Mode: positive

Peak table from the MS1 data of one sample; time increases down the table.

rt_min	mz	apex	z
1.04	130.050	6.6e3	-
1.04	353.017	5.2e3	2
1.04	319.069	3.6e3	2
1.04	394.015	2.9e3	-
1.04	217.707	2.8e3	-
1.04	387.006	2.6e3	-
1.05	279.907	2.5e3	-
1.05	301.076	2.4e3	-
1.06	412.992	3.0e3	-
1.06	208.943	2.4e3	-
1.07	236.989	2.9e3	-
1.07	241.995	2.5e3	-
1.08	271.920	2.7e3	-
1.09	182.985	3.0e3	-
1.09	216.086	2.9e3	-
1.10	156.042	3.5e3	-
1.10	308.955	3.1e3	-
1.11	325.920	3.1e3	-
1.11	239.966	4.0e3	-
1.11	241.156	3.3e3	-
1.13	200.996	3.0e3	-
1.14	241.153	2.8e3	-
1.15	239.969	4.3e3	-
1.16	254.997	4.3e3	-
1.16	218.977	2.6e3	-
1.17	241.156	3.0e3	-
1.17	220.169	2.7e3	-
1.17	275.987	3.0e3	-
1.18	272.936	4.5e3	-
1.18	279.907	3.0e3	-
1.20	291.964	3.7e3	-
1.20	231.907	4.6e3	-
1.21	271.916	3.0e3	-
1.22	158.962	5.2e3	-
1.23	218.974	2.6e3	-
1.24	241.999	2.8e3	-
1.24	255.000	4.5e3	-
1.25	139.987	3.8e3	-
1.25	282.907	3.2e3	-
1.26	231.910	4.2e3	-
1.26	291.091	2.6e3	-
1.28	236.989	2.9e3	-
1.29	230.889	2.8e3	-
1.30	308.956	3.6e3	-
1.31	215.092	6.9e3	-
1.31	289.927	6.8e3	-
1.34	231.907	4.4e3	-
1.34	279.910	3.0e3	-
1.34	216.086	2.7e3	-
1.34	357.079	3.9e3	-
1.34	220.166	2.9e3	-
1.34	216.083	2.7e3	-
1.34	218.974	2.6e3	-
1.36	282.907	3.0e3	-
1.37	241.995	2.8e3	-
1.38	275.987	3.0e3	-
1.41	241.995	2.4e3	-
1.42	339.665	5.3e3	2
1.44	139.987	3.7e3	-
1.44	569.154	2.5e3	-
1.45	322.054	4.4e3	-
1.45	368.051	4.4e3	-
1.46	239.013	2.7e3	-
1.46	284.099	1.4e4	-
1.46	413.087	4.4e3	-
1.46	501.007	3.0e3	-
1.46	673.084	2.6e3	-
1.46	355.069	2.5e3	-
1.47	429.068	1.3e4	1
1.47	269.086	1.0e4	1
1.47	229.155	5.9e3	-
1.47	205.021	5.3e3	-
1.47	388.042	5.3e3	-
1.47	135.030	4.0e3	-
1.47	216.020	3.6e3	-
1.47	421.022	2.9e3	-
1.47	464.039	2.9e3	-
1.47	498.970	2.7e3	-
1.47	193.004	1.0e4	-
1.47	638.111	9.7e3	1
1.47	237.989	7.1e3	-
1.47	370.032	5.9e3	-
1.47	369.012	4.9e3	-
1.47	163.025	2.6e3	-
1.48	119.035	1.2e4	-
1.48	621.119	1.1e4	1
1.48	482.999	1.0e4	-
1.48	154.022	6.3e3	2
1.48	337.061	5.1e3	1
1.48	422.102	4.9e3	2
1.48	396.099	4.8e3	1
1.48	222.040	4.6e3	-
1.48	499.985	3.5e3	-
1.48	234.028	3.3e3	-
1.48	183.540	3.2e3	-
1.48	543.176	2.7e3	1
1.48	485.035	2.7e3	1
1.48	355.074	2.6e3	-
1.48	467.021	2.5e3	-
1.49	293.075	4.9e3	-
1.49	518.000	2.4e3	-
1.52	198.942	1.5e4	-
1.52	77.039	1.3e4	-
1.52	163.029	1.2e4	-
1.52	280.099	8.9e3	-
1.52	231.911	8.2e3	-
1.52	345.884	8.1e3	-
1.52	220.875	7.2e3	-
1.52	100.112	6.5e3	-
1.52	467.026	4.6e3	-
1.52	458.859	4.2e3	-
1.52	86.097	3.4e3	-
1.52	428.003	3.3e3	-
1.52	361.867	3.2e3	-
1.52	368.856	2.8e3	-
1.53	216.089	2.9e3	-
1.58	218.977	2.5e3	-
1.58	139.986	3.7e3	-
1.58	271.916	2.5e3	-
1.59	239.969	4.2e3	-
1.59	291.964	4.2e3	-
1.59	236.989	3.2e3	-
1.59	218.974	2.6e3	-
1.60	272.936	4.8e3	-
1.61	263.928	3.3e3	-
1.64	247.167	2.5e3	-
1.65	279.907	2.8e3	-
1.65	292.076	2.6e3	-
1.67	230.889	2.7e3	-
1.68	195.961	4.6e3	-
1.68	258.979	3.0e3	-
1.68	220.169	2.6e3	-
1.69	255.000	5.1e3	-
1.69	239.966	4.2e3	-
1.70	274.965	5.6e3	-
1.71	220.166	2.5e3	-
1.72	108.537	5.6e3	-
1.72	204.045	4.4e3	1
1.72	338.948	3.8e3	-
1.73	118.123	1.1e4	1
1.73	130.017	4.1e3	-
1.73	308.955	4.0e3	-
1.73	220.169	2.7e3	-
1.73	190.004	2.5e3	-
1.74	187.056	1.5e4	-
1.74	220.023	1.3e4	-
1.74	173.001	4.0e3	-
1.74	275.987	3.6e3	-
1.74	178.998	2.4e3	-
1.74	162.008	7.4e3	-
1.74	241.995	2.8e3	-
1.74	189.053	2.5e3	-
1.75	185.559	4.2e3	-
1.75	257.979	1.5e4	-
1.75	290.944	1.4e4	-
1.76	79.018	1.3e4	-
1.76	239.969	4.4e3	1
1.77	293.073	7.1e3	-
1.77	254.997	4.5e3	-
1.77	282.907	3.2e3	-
1.78	250.080	3.9e3	-
1.78	147.989	3.4e3	-
1.78	139.985	3.4e3	-
1.78	188.058	2.9e3	-
1.78	231.907	4.3e3	-
1.78	250.077	3.6e3	-
1.79	920.273	4.6e3	2
1.80	242.002	2.7e3	-
1.81	310.924	2.9e3	-
1.81	310.677	3.9e3	2
1.81	413.895	3.8e3	3
1.82	417.203	5.7e3	2
1.83	236.989	3.3e3	-
1.85	271.916	3.4e3	-
1.86	351.165	5.1e3	2
1.86	504.191	3.0e3	-
1.86	218.977	2.6e3	-
1.86	309.664	1.2e4	2
1.86	328.638	4.0e3	-
1.86	505.235	3.1e3	1
1.86	522.255	2.8e3	-
1.87	167.012	9.9e3	-
1.87	280.674	4.0e3	2
1.87	258.133	3.5e3	-
1.87	405.702	3.4e3	2
1.87	230.889	2.6e3	-
1.88	136.062	6.6e3	-
1.88	124.087	3.6e3	-
1.88	252.110	2.8e3	-
1.89	247.167	4.0e3	-
1.89	263.071	1.5e4	-
1.89	322.689	5.7e3	2
1.89	391.672	3.9e3	-
1.90	358.701	4.2e3	2
1.90	254.161	4.1e3	-
1.90	431.706	5.8e3	2
1.90	716.390	4.8e3	1
1.90	245.061	4.3e3	-
1.90	738.370	4.0e3	1
1.91	118.066	1.5e4	-
1.91	149.060	1.1e4	1
1.91	333.992	1.1e4	1
1.91	267.029	9.9e3	-
1.91	302.460	8.8e3	3
1.91	453.185	8.6e3	2
1.91	369.113	8.0e3	-
1.91	456.193	6.7e3	2
1.91	102.047	6.4e3	-
1.91	204.037	5.9e3	-
1.91	91.054	5.4e3	-
1.91	188.067	5.1e3	-
1.91	119.073	4.8e3	-
1.91	352.000	4.0e3	-
1.91	272.021	4.0e3	-
1.91	867.410	3.7e3	1
1.91	93.070	3.4e3	-
1.91	453.063	3.1e3	-
1.91	77.039	2.8e3	-
1.91	210.050	2.7e3	-
1.91	243.558	2.7e3	-
1.91	393.027	2.6e3	-
1.91	377.050	2.5e3	1
1.91	445.199	5.8e3	2
1.91	246.206	4.6e3	-
1.91	302.000	4.5e3	-
1.91	234.059	4.4e3	1
1.91	431.237	2.6e3	-
1.92	100.076	9.5e3	-
1.92	315.842	6.2e3	3
1.92	473.257	3.1e3	-
1.92	992.292	2.9e3	2
1.92	497.270	2.8e3	2
1.93	236.073	8.7e3	-
1.93	461.727	1.2e4	-
1.93	461.479	1.2e4	2
1.93	316.686	6.8e3	2
1.93	614.968	4.8e3	3
1.93	320.096	3.7e3	-
1.93	425.547	2.8e3	3
1.94	367.150	1.0e4	1
1.94	417.622	2.9e3	-
1.94	462.227	2.6e3	-
1.94	615.634	2.5e3	-
1.94	533.730	5.1e3	2
1.94	275.987	2.7e3	-
1.94	297.162	2.7e3	-
1.94	522.736	2.5e3	-
1.95	500.756	5.0e3	2
1.95	417.823	3.6e3	-
1.96	323.068	5.7e3	-
1.96	231.910	4.0e3	-
1.96	445.238	3.4e3	2
1.96	487.245	3.3e3	2
1.96	522.021	3.0e3	-
1.96	240.102	1.1e4	1
1.96	347.866	9.3e3	3
1.96	341.862	8.1e3	3
1.96	262.083	6.1e3	-
1.96	325.169	6.1e3	3
1.96	521.293	4.9e3	-
1.96	360.512	3.1e3	3
1.96	256.649	3.1e3	-
1.96	319.490	2.5e3	3
1.97	395.728	3.2e3	2
1.97	241.995	2.7e3	-
1.97	522.763	3.0e3	2
1.97	406.719	2.7e3	2
1.97	405.200	2.5e3	-
1.98	403.716	9.0e3	-
1.98	348.846	7.1e3	3
1.98	423.166	5.9e3	2
1.98	258.130	3.7e3	-
1.98	426.174	3.5e3	-
1.98	302.179	3.1e3	-
1.98	316.666	3.0e3	-
1.98	301.076	2.8e3	-
1.98	361.198	2.6e3	-
1.98	369.184	7.7e3	2
1.98	227.806	5.4e3	3
1.98	269.482	5.3e3	-
1.98	288.200	4.4e3	-
1.98	197.608	3.3e3	-
1.98	415.186	3.2e3	-
1.98	237.166	3.1e3	-
1.98	473.319	2.9e3	-
1.99	341.205	1.1e4	2
1.99	408.221	6.8e3	2
1.99	320.161	5.4e3	-
1.99	430.204	3.4e3	2
1.99	285.691	3.2e3	-
2.00	291.168	7.8e3	-
2.00	118.123	7.3e3	-
2.00	239.966	6.1e3	-
2.00	427.079	3.3e3	3
2.00	282.903	3.3e3	-
2.00	512.489	3.3e3	-
2.00	236.992	3.1e3	-
2.00	512.688	2.8e3	-
2.00	512.289	2.7e3	-
2.00	495.256	9.6e3	1
2.00	267.106	6.7e3	-
2.00	248.133	4.8e3	-
2.00	255.000	3.0e3	-
2.01	427.190	4.6e3	3
2.01	320.647	2.7e3	-
2.01	305.688	2.7e3	-
2.01	364.875	5.9e3	-
2.01	414.733	3.0e3	2
2.02	299.049	9.7e3	-
2.02	77.039	7.8e3	-
2.02	231.911	7.7e3	-
2.02	100.112	6.5e3	-
2.02	177.104	6.4e3	-
2.02	368.846	5.1e3	-
2.02	297.923	4.2e3	-
2.02	229.143	2.8e3	-
2.02	250.941	2.5e3	-
2.02	381.700	7.1e3	2
2.02	515.762	5.5e3	2
2.02	548.733	3.8e3	-
2.02	182.985	3.6e3	-
2.02	238.153	2.7e3	-
2.03	505.272	4.4e3	-
2.03	213.159	2.7e3	-
2.04	332.194	1.4e4	1
2.04	544.343	9.4e3	1
2.04	291.650	7.4e3	-
2.04	315.678	7.1e3	2
2.04	445.277	6.1e3	-
2.04	282.907	3.1e3	-
2.04	588.311	2.9e3	-
2.04	406.667	2.7e3	2
2.04	427.224	4.7e3	-
2.04	353.195	4.6e3	-
2.05	185.022	1.4e4	-
2.05	236.070	6.0e3	-
2.05	492.282	3.8e3	1
2.06	246.643	6.9e3	-
2.06	282.903	3.0e3	-
2.06	311.497	2.5e3	-
2.06	411.195	2.9e3	-
2.07	490.204	4.2e3	-
2.07	308.957	2.8e3	-
2.07	370.210	6.2e3	2
2.07	271.913	3.5e3	-
2.08	547.224	6.1e3	2
2.08	558.216	5.1e3	2
2.08	295.128	3.0e3	-
2.08	536.230	2.7e3	-
2.08	525.237	2.5e3	2
2.08	434.236	5.7e3	-
2.08	651.278	2.7e3	-
2.09	284.640	3.7e3	-
2.09	345.113	3.3e3	2
2.09	425.249	5.0e3	1
2.09	440.217	3.3e3	-
2.09	368.188	2.5e3	-
2.09	618.345	2.4e3	-
2.10	422.691	1.1e4	-
2.10	598.272	7.0e3	2
2.10	300.687	4.1e3	2
2.10	282.129	3.8e3	-
2.10	806.421	3.6e3	-
2.10	414.705	3.0e3	-
2.10	441.664	2.7e3	-
2.10	411.835	2.7e3	3
2.10	486.218	2.5e3	-
2.10	598.278	7.2e3	2
2.10	510.257	4.6e3	2
2.10	360.847	3.0e3	-
2.11	521.288	1.1e4	2
2.11	364.683	8.5e3	2
2.11	554.254	7.7e3	2
2.11	258.130	3.8e3	-
2.11	540.260	3.3e3	2
2.11	383.027	3.1e3	-
2.11	354.534	3.0e3	3
2.11	543.264	2.8e3	-
2.11	397.244	2.8e3	-
2.11	396.990	2.7e3	2
2.11	566.292	1.4e4	1
2.11	302.623	1.3e4	2
2.11	495.254	8.7e3	1
2.11	242.097	7.2e3	-
2.11	195.123	4.7e3	-
2.11	438.232	4.2e3	1
2.11	233.077	3.6e3	-
2.11	344.601	3.6e3	-
2.11	317.101	2.9e3	-
2.11	150.049	2.8e3	-
2.12	375.459	4.7e3	-
2.12	394.202	2.9e3	2
2.12	459.262	2.7e3	2
2.12	299.090	2.4e3	-
2.12	375.206	6.2e3	2
2.12	306.510	3.9e3	3
2.12	499.938	3.5e3	3
2.13	282.903	3.0e3	-
2.13	505.422	2.9e3	-
2.13	589.495	2.8e3	3
